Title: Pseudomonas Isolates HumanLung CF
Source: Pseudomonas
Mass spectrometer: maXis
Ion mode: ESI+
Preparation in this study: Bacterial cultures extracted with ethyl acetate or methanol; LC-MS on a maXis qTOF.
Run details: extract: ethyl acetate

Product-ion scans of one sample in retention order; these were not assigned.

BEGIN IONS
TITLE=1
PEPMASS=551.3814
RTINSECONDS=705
161.1325 48
177.8155 35
249.2147 45
260.3069 35
270.2743 34
276.8722 31
298.3426 63
311.2939 32
329.0933 31
352.1837 38
422.4308 38
425.2046 40
442.3070 31
465.2472 53
472.4856 32
477.2809 37
481.2604 100
503.2550 60
514.6533 33
532.2830 39
548.6099 44
549.4965 35
END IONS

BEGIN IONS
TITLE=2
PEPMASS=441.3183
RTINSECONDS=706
136.0786 34
192.9860 31
197.9820 44
200.9747 41
231.0826 30
261.1356 32
266.7632 38
304.9671 40
305.1781 30
335.7610 33
361.8717 43
366.1384 36
372.3433 34
375.2475 34
395.4101 36
396.4196 49
399.2399 29
402.3320 29
406.7218 34
438.2358 100
439.2286 87
439.2857 32
END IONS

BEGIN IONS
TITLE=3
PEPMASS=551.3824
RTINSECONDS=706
111.0423 52
115.0402 43
119.0849 46
155.0638 46
157.0871 46
200.9606 47
203.9330 47
218.0810 53
226.9496 46
270.2811 84
283.2639 41
295.7461 46
298.3144 69
298.3590 43
299.3515 42
311.2887 76
398.3194 50
413.2804 50
439.0590 43
481.2581 100
487.5110 44
549.4671 63
END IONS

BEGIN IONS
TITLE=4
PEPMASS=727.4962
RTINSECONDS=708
109.1024 15
137.1274 9
162.9765 11
179.1873 10
182.1557 9
204.1490 10
226.9504 10
311.2510 12
563.5018 14
569.3588 9
589.5223 100
589.6223 14
590.5176 27
591.5348 13
685.4339 40
686.4469 11
687.6143 11
688.4440 12
724.5916 15
725.4442 14
725.5157 10
725.8698 10
END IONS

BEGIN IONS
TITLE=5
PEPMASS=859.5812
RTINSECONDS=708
198.9747 55
201.0706 43
226.9498 45
265.9732 58
270.1273 53
325.2717 54
333.1666 51
389.0112 48
422.8811 51
443.3217 51
487.2468 46
566.8880 59
584.8491 43
641.3450 45
694.5706 48
723.6559 53
751.9568 46
774.5010 53
791.4796 100
805.5274 47
850.9293 47
857.5508 96
END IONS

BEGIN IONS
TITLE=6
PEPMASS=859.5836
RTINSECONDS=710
129.9838 60
156.0612 58
198.9808 72
226.9498 53
243.9420 78
265.9585 88
316.0050 50
327.2262 48
335.1920 50
341.2440 50
408.1028 48
420.3027 61
430.9071 49
499.8081 52
520.2470 54
732.9923 50
790.4862 51
792.4823 99
810.8940 51
814.9785 57
855.5747 51
857.5360 100
END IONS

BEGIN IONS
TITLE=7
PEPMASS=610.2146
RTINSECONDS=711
135.0027 22
147.0646 23
189.8479 11
200.9531 17
221.0851 45
239.0922 33
267.0011 31
281.0482 28
283.2685 11
285.0084 27
295.1031 10
299.0613 11
326.9659 15
355.0720 100
356.0727 41
356.2869 10
357.0659 20
371.1028 16
415.0393 14
474.9447 12
489.0568 12
580.3300 13
END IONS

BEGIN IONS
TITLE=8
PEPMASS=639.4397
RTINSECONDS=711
122.0956 50
165.0147 52
200.9492 55
219.1105 49
226.9520 56
241.1030 65
265.0144 47
283.2658 47
298.1562 56
322.3894 55
362.9321 49
441.3255 64
511.3639 48
513.8505 53
545.3622 50
569.3094 100
570.3188 51
573.3771 55
636.5770 52
636.6323 66
637.3512 85
637.5353 69
END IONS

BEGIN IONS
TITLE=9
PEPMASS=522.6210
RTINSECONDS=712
177.0152 57
199.1707 53
305.2162 59
318.8766 53
323.1472 52
327.2013 55
341.1741 61
344.1356 51
377.1730 55
378.0391 72
413.2883 73
419.2963 57
433.3742 52
451.3800 51
455.3122 100
457.2704 52
503.3064 77
506.3283 52
519.3546 52
519.4656 57
520.3282 55
520.4880 52
END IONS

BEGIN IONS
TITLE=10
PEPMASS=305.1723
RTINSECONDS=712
122.1374 27
149.8388 26
207.1362 34
217.1066 36
228.2392 21
238.9607 24
248.7408 26
281.0561 21
300.7626 26
303.1030 68
303.1395 100
END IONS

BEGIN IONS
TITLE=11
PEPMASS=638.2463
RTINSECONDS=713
90.9806 18
158.9654 22
170.0881 16
171.1146 18
197.9736 17
226.9516 100
269.9997 16
283.2518 17
360.9034 19
362.9309 44
430.9078 38
430.9712 22
433.9171 17
441.9611 18
471.2325 20
509.2156 22
551.8117 16
567.3000 16
569.3137 30
572.2725 16
635.0821 21
636.3800 16
END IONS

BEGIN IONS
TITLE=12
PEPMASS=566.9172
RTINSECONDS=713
90.9787 13
120.1293 16
152.1099 13
158.9648 63
226.9521 100
227.9496 14
228.9521 23
284.1767 13
294.9402 22
359.9968 16
362.9257 75
362.9890 16
363.9279 14
364.9299 15
379.2950 13
430.9155 84
432.1451 13
513.1066 13
523.5607 15
564.2760 15
564.7062 15
565.3438 16
END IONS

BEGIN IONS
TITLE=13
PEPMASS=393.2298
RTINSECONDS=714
123.1221 32
129.9884 39
158.9653 48
178.1260 37
191.0890 46
225.9634 40
226.9484 100
236.9901 33
260.1268 33
323.1657 32
368.8155 35
369.0066 37
385.7567 41
388.6538 40
390.2617 34
391.1859 69
391.2137 39
391.2508 33
391.7232 49
END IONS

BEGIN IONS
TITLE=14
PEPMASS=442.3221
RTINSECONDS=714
151.1516 70
175.0828 61
193.1767 88
200.1011 68
217.1094 100
231.0914 75
257.9781 92
260.1782 97
260.9683 66
271.1581 64
273.0518 83
305.1187 63
315.1597 88
317.0813 64
338.0943 66
357.1521 68
358.3149 66
375.2549 86
395.4019 92
425.7578 80
429.2256 68
439.3297 78
END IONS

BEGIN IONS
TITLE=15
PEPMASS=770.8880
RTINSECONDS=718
113.1445 21
150.1312 22
158.9640 50
159.9628 23
195.0025 78
226.9522 100
227.9958 22
306.2007 25
362.9264 63
430.9154 78
473.0699 22
498.9002 66
502.9316 22
506.2657 40
528.3339 21
566.8953 36
575.5105 23
634.8720 31
701.3932 33
702.8619 35
768.5341 22
769.2289 21
END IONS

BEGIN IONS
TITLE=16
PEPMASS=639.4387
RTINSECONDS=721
123.1002 43
159.1612 40
165.0111 43
226.9523 56
265.9623 95
287.1394 43
287.2372 37
301.2356 36
311.2950 100
325.2107 45
359.9933 41
402.2922 38
433.0557 40
433.3289 40
436.9604 39
482.8613 36
513.7245 37
569.3123 63
570.3230 53
573.4179 39
593.2976 38
637.3973 47
END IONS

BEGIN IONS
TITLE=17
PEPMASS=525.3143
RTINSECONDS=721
127.0340 26
226.9457 43
253.0616 25
255.1103 28
271.3288 37
298.3213 25
312.1938 23
350.9754 27
387.8937 27
393.3832 27
411.7651 23
420.4013 26
435.2196 22
480.5237 23
481.5200 38
510.4918 24
522.3178 23
522.5949 100
523.2726 25
523.3691 46
523.4233 37
523.6008 39
END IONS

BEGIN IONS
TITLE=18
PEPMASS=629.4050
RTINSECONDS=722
122.0934 29
158.9597 45
219.0663 28
226.9554 91
329.1223 30
355.2223 26
360.9525 27
362.9261 51
422.8727 41
430.9073 33
460.7445 27
491.3004 32
496.8329 28
497.2276 30
510.9006 32
555.4256 25
570.4890 25
574.3590 32
595.3489 25
626.9355 37
627.3206 31
627.3718 100
END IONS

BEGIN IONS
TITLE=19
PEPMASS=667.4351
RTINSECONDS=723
129.9885 7
144.9308 6
150.9807 6
158.9701 8
184.0645 6
226.9508 22
257.1321 6
270.9715 6
283.2651 7
297.9364 6
311.2972 8
383.1509 7
402.1563 7
430.9178 9
551.3326 6
574.4830 7
597.6885 7
629.3732 100
630.3799 28
631.3875 9
665.3793 7
665.4323 8
END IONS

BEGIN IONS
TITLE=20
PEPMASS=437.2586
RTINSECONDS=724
80.9943 46
157.0370 62
158.9602 63
168.0081 44
185.8936 46
228.1999 51
254.1226 62
273.1043 51
300.0829 56
300.1277 54
320.8652 48
330.9003 68
371.1498 48
375.9835 58
419.3896 49
435.2092 100
435.3310 61
435.7504 59
END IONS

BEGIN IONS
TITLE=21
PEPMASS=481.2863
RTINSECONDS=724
131.0841 22
136.1318 27
173.0876 30
175.9499 23
239.0989 26
243.0779 23
256.2620 100
261.7723 25
281.7100 33
285.3011 23
287.9858 31
364.1154 29
383.1467 28
395.4531 26
441.2949 74
442.2969 43
468.7734 25
474.2992 28
478.2374 27
478.2940 37
479.2415 30
479.3559 37
END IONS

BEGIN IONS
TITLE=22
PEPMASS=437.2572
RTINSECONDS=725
120.0290 87
165.0147 88
173.1296 73
252.8746 69
265.1958 85
273.0617 100
371.2190 69
376.0686 81
385.0576 73
394.0935 75
399.3800 67
413.3125 75
434.2131 90
435.0822 71
435.3217 79
END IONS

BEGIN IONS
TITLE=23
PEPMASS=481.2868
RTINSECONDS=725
135.0037 28
243.1245 23
285.0900 26
287.9725 29
295.1816 23
308.0940 26
315.0157 34
321.1223 25
331.6936 31
335.1485 33
340.8253 27
343.0438 23
344.0690 28
349.3556 24
373.3880 23
411.7325 31
439.2797 26
441.2932 100
443.3716 29
466.4891 28
478.4839 38
479.3522 23
END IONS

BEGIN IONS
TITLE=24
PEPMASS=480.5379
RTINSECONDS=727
115.0722 27
122.1000 29
127.1483 32
140.0692 29
184.0699 36
205.0796 40
211.2136 28
254.3037 29
256.2676 41
257.2693 37
281.0894 28
297.0819 28
371.1617 38
397.1385 28
413.2737 35
415.2808 27
424.4412 30
441.2973 100
442.2973 51
477.2435 41
477.3116 36
477.4854 57
END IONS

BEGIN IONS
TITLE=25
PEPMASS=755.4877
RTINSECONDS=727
656.3273 4
695.3428 4
696.3506 3
709.3801 6
710.3810 41
711.3796 100
711.5110 3
712.3821 57
713.3846 22
752.4018 4
752.5160 6
END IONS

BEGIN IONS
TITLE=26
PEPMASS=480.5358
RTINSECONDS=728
162.9942 26
193.0496 30
199.0865 26
275.1140 27
276.1346 32
290.2901 24
294.1264 27
332.9160 26
353.1929 37
354.3754 26
361.9285 27
413.2399 32
437.2307 27
441.3013 79
442.2990 43
443.3007 26
465.2912 25
477.3085 25
477.3464 34
477.4832 100
478.2902 31
478.4882 33
END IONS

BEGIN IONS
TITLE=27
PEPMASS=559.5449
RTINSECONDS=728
66.9948 100
151.1520 92
158.9679 60
184.8833 57
261.1260 54
294.9357 55
325.0600 68
354.8939 63
362.9247 66
404.9222 85
437.2141 62
438.1923 69
470.2053 72
475.2058 55
487.3352 55
529.3245 83
541.2905 69
556.8757 66
557.3254 65
557.3735 98
557.4298 58
557.5075 74
END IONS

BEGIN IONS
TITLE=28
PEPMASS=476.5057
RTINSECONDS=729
47.9088 46
135.0031 44
142.1065 46
157.9887 45
178.1130 51
221.1416 41
227.2005 40
253.3181 41
256.2624 44
267.2510 53
270.9825 100
336.0054 44
394.0939 48
419.2314 41
420.4381 65
434.2573 40
448.0767 47
457.3219 51
459.2770 85
459.5370 43
473.2640 45
473.3423 94
END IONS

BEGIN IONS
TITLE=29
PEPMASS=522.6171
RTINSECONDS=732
108.0829 71
111.0443 61
204.8886 65
219.1752 80
252.8872 76
269.1894 61
277.8430 56
283.1746 65
298.3141 60
299.3493 58
356.0363 54
388.8460 57
408.1069 84
434.8954 62
481.5120 100
490.3349 58
490.8108 60
492.5004 56
501.8833 58
503.3285 56
511.8496 84
519.2968 60
END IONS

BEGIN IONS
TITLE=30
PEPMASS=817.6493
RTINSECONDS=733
135.0014 6
179.1871 8
226.9492 8
227.9537 6
270.9779 9
273.1505 7
294.7954 6
351.2771 7
362.9279 7
438.3045 8
455.3153 8
461.3253 6
472.8923 7
474.9343 13
575.5085 6
610.9111 11
643.4474 6
711.3813 6
748.4795 8
749.0131 6
815.5097 100
815.6428 8
END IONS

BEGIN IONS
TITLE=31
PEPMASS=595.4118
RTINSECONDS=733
59.9808 37
218.1073 33
226.9513 37
229.0665 32
310.1404 38
310.3210 31
339.3614 32
362.9287 32
391.9163 44
417.9121 32
427.9694 43
430.9132 34
456.3136 29
460.8749 35
519.3174 37
525.2938 100
526.2896 33
529.8347 38
535.2709 35
550.5876 32
592.3526 30
593.3571 43
END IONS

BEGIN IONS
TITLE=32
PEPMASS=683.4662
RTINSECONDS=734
135.0039 41
243.1310 46
246.9149 41
297.2685 100
319.1465 43
352.1729 38
410.9339 39
426.2181 39
429.0860 39
439.2025 46
551.3167 72
557.9656 42
599.2659 45
606.8194 62
613.3428 63
614.3548 60
617.5416 43
663.4332 40
663.4702 39
677.9270 42
681.2277 43
681.3970 88
END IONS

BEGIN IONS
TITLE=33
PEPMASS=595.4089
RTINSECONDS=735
88.9201 47
130.1043 40
158.9657 30
173.0827 33
186.9479 28
221.9708 32
226.9580 74
265.9612 28
281.9378 34
331.1759 43
347.1986 34
362.9191 28
387.1299 32
388.8543 30
411.1920 34
420.3972 34
421.2298 36
524.3264 29
525.2892 100
592.4354 31
593.3314 47
593.5003 30
END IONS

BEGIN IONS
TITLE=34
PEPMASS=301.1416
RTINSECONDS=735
82.9144 100
128.0969 84
177.0206 90
188.9855 78
205.0484 78
235.2177 74
240.8931 98
283.1818 68
298.2388 78
299.1838 86
END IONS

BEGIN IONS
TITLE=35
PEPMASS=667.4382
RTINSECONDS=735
139.0750 7
158.9650 8
185.0782 9
217.9254 8
226.9537 7
227.9569 13
244.1620 7
244.9741 7
311.2929 14
362.9232 15
453.2082 7
465.2227 8
512.6653 10
525.3702 7
629.2396 9
629.3727 100
630.3745 27
636.3817 8
651.1015 7
664.4360 7
665.2299 8
665.4439 8
END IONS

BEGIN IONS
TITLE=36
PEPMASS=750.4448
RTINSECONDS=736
709.3817 100
710.3837 54
711.3809 59
712.3824 22
713.3876 4
END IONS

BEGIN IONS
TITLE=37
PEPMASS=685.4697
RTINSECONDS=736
132.9840 7
158.9612 9
184.8914 8
199.0921 7
234.0864 7
248.9668 7
265.1861 9
272.1355 7
285.0091 12
329.2424 8
422.0181 7
425.2327 7
461.3298 8
484.0028 7
490.8728 10
507.6678 9
553.3223 7
619.5298 11
643.3870 10
681.4089 10
682.4141 15
683.4342 100
END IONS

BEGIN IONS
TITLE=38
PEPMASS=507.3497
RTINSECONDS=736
151.9700 24
189.0647 26
259.0435 23
261.1323 22
265.9708 22
270.9748 23
273.0980 23
281.2829 28
305.1745 24
372.9568 21
433.2500 22
437.2355 100
441.3033 22
442.2911 22
492.6509 22
504.2800 21
504.3112 26
504.4022 28
504.5125 60
505.1873 24
505.3308 45
505.5153 69
END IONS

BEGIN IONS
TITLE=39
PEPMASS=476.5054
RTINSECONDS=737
112.0511 54
118.9982 45
140.9727 57
173.1378 54
206.9904 44
220.9554 58
270.9804 71
271.9840 49
284.0631 50
301.2152 50
338.9589 45
341.0978 42
351.1435 42
357.1867 45
389.1804 42
419.2439 49
433.2953 46
459.2678 100
460.3054 59
473.3495 44
474.2223 46
474.3391 78
END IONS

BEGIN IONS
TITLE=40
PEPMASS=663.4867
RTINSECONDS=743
134.0865 10
147.1209 10
158.9644 14
251.0459 18
293.0998 9
307.1122 10
307.9645 10
362.3012 10
383.1356 21
384.1471 21
391.9001 10
439.2021 77
440.2054 23
495.2657 100
496.2701 54
497.2652 15
551.3267 25
552.3300 11
607.3915 56
609.4023 14
661.3619 19
661.5320 11
END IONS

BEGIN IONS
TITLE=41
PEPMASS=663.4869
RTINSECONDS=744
90.9729 9
167.9642 8
182.8543 8
226.9497 17
251.0491 10
267.1725 12
327.0804 12
383.1400 22
439.2030 62
440.2049 34
441.2081 19
476.5768 9
495.2659 100
496.2688 41
497.2838 15
551.3225 25
607.3907 33
608.3943 18
609.3939 9
621.4037 11
660.3629 9
661.8618 8
END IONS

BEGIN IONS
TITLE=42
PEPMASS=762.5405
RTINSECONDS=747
140.9724 26
142.9566 26
167.9818 61
185.9861 63
226.9516 34
301.2097 37
326.9347 27
327.2318 37
328.2286 30
415.2194 47
437.2115 49
438.2150 35
441.2351 33
442.2409 29
458.2632 26
463.2201 46
480.2465 100
506.2581 52
556.8702 34
694.8529 28
759.4333 35
760.4716 32
END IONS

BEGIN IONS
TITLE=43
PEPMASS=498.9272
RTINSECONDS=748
90.9748 8
90.9957 10
158.9646 32
190.8497 11
206.9012 8
215.0474 7
226.9517 100
231.0883 11
294.9375 21
301.0832 7
331.1573 11
353.2186 8
362.9340 16
417.1719 8
432.9722 8
456.3224 8
485.3528 8
496.3333 12
496.4245 8
496.5625 8
497.2554 14
497.3825 8
END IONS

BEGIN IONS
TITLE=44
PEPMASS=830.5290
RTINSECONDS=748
163.1516 8
165.1168 7
167.0758 9
173.0808 9
209.1280 7
211.0862 8
226.9470 16
301.2282 8
327.2285 15
383.1623 8
410.2761 8
415.2275 12
448.1727 8
560.8776 8
624.8494 8
762.4998 100
763.5040 31
763.6094 9
764.4899 11
765.5164 9
828.4652 8
828.6976 15
END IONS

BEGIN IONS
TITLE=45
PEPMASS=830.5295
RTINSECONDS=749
144.0078 10
164.1469 11
167.9790 24
168.1398 12
173.0776 52
185.9913 14
186.9206 10
226.9521 19
288.7903 10
327.2277 12
415.2268 45
416.2273 10
480.2571 14
489.0892 14
568.8840 10
699.1609 10
719.4735 13
762.5005 100
763.5087 64
764.5101 39
765.4985 10
827.7201 11
END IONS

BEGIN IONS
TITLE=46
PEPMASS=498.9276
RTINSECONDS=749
158.9649 22
226.9519 100
227.9552 15
229.9950 9
250.0825 8
265.9682 7
275.1107 8
294.9375 12
329.1729 8
336.3335 7
362.9269 25
373.7151 11
375.0971 8
375.1950 7
415.2646 11
430.9131 8
435.2360 9
455.3129 18
463.2701 17
492.5494 7
495.2820 8
497.2419 11
END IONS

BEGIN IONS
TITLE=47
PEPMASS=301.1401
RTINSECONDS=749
147.8242 59
171.0261 70
243.1277 100
246.2243 68
252.0465 58
299.1491 44
299.1936 68
END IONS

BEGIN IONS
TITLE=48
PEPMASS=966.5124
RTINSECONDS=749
119.0480 10
156.9799 9
294.9356 9
301.1284 18
307.2007 8
310.9153 8
362.9230 9
430.9304 16
447.3943 8
480.2415 8
615.3129 8
691.9512 9
702.8657 10
762.5015 100
763.5080 31
764.5037 16
765.4919 8
791.4719 11
830.4807 12
831.4935 18
900.4764 11
921.9974 9
END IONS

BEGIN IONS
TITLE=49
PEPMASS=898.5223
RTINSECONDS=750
119.0827 8
157.0970 8
158.9679 9
167.9802 8
226.9533 11
415.2169 17
441.2294 10
551.3397 8
566.9257 8
719.4597 9
760.4881 9
760.8356 8
762.5044 100
763.5057 52
764.5046 15
830.4941 9
831.4977 11
838.5484 8
875.7739 9
895.7226 10
896.7033 9
896.7460 10
END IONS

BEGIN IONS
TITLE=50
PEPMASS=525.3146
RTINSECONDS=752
81.0163 7
120.0067 6
213.0294 5
216.9298 6
221.1465 6
306.7837 5
312.9126 6
316.9803 6
333.2412 6
372.8418 5
390.9754 9
437.1609 6
452.9722 5
458.9626 6
490.3243 7
505.1767 6
522.3452 8
522.6199 14
523.2341 6
523.4257 5
523.6139 8
525.3154 100
END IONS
